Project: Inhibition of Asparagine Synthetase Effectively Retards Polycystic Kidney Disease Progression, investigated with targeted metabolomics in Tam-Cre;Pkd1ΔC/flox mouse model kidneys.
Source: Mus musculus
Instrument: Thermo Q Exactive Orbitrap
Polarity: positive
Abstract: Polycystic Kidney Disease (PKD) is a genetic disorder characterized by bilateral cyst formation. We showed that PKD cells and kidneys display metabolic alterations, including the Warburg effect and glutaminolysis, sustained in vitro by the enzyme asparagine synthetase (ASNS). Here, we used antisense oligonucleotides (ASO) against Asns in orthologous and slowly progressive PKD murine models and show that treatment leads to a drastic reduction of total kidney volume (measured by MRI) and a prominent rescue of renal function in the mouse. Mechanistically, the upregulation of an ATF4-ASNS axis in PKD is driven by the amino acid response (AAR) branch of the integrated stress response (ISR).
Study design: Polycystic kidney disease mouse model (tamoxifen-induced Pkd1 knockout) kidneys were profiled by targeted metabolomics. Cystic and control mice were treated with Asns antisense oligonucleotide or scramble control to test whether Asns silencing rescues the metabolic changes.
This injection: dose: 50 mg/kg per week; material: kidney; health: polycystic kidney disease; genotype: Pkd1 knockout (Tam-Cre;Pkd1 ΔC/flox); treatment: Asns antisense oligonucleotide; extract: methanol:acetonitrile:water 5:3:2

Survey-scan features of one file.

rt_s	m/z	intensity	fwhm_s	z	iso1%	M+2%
194	110.071	1.0e6	2	-	-	-
194	98.071	3.7e5	2	-	-	-
194	96.068	3.4e5	1	-	-	-
194	96.056	2.0e5	2	-	-	-
194	108.068	1.9e5	1	-	-	-
194	138.066	1.6e5	3	-	-	-
194	135.079	1.4e5	1	-	-	-
194	100.059	1.1e5	1	-	-	-
194	702.500	9.7e4	3	2	82	-
194	108.056	7.9e4	1	-	-	-
194	112.063	7.5e4	1	-	-	-
194	625.930	1.1e5	2	2	53	-
194	704.978	7.9e4	2	2	52	-
194	623.453	1.8e5	2	2	66	-
194	680.486	8.6e4	3	-	-	-
195	138.103	2.8e5	3	-	-	-
195	154.097	1.0e5	6	-	-	-
195	140.082	1.4e6	4	-	-	-
195	87.092	1.3e6	2	-	-	-
195	142.134	7.1e4	4	-	-	-
195	98.080	5.8e4	4	-	-	-
195	601.440	2.0e5	2	2	69	-
195	603.918	1.1e5	2	2	65	-
195	680.989	6.4e4	3	-	-	-
196	628.195	1.6e5	2	1	49	31
196	658.474	1.1e5	2	2	71	-
196	554.463	5.5e4	2	-	-	-
196	110.020	1.4e6	2	-	-	-
196	581.904	1.0e5	2	1	31	-
196	580.430	5.6e4	2	-	-	-
197	579.426	1.8e5	2	2	66	-
197	582.406	8.7e4	2	2	36	-
197	510.436	6.8e4	2	-	-	-
197	111.020	5.0e5	9	-	-	-
197	610.184	4.3e5	12	-	-	-
197	344.262	3.9e5	3	1	22	-
197	557.413	2.2e5	2	2	57	-
197	612.181	1.1e5	13	1	51	-
197	559.891	9.1e4	2	2	63	-
197	636.461	8.4e4	2	2	76	-
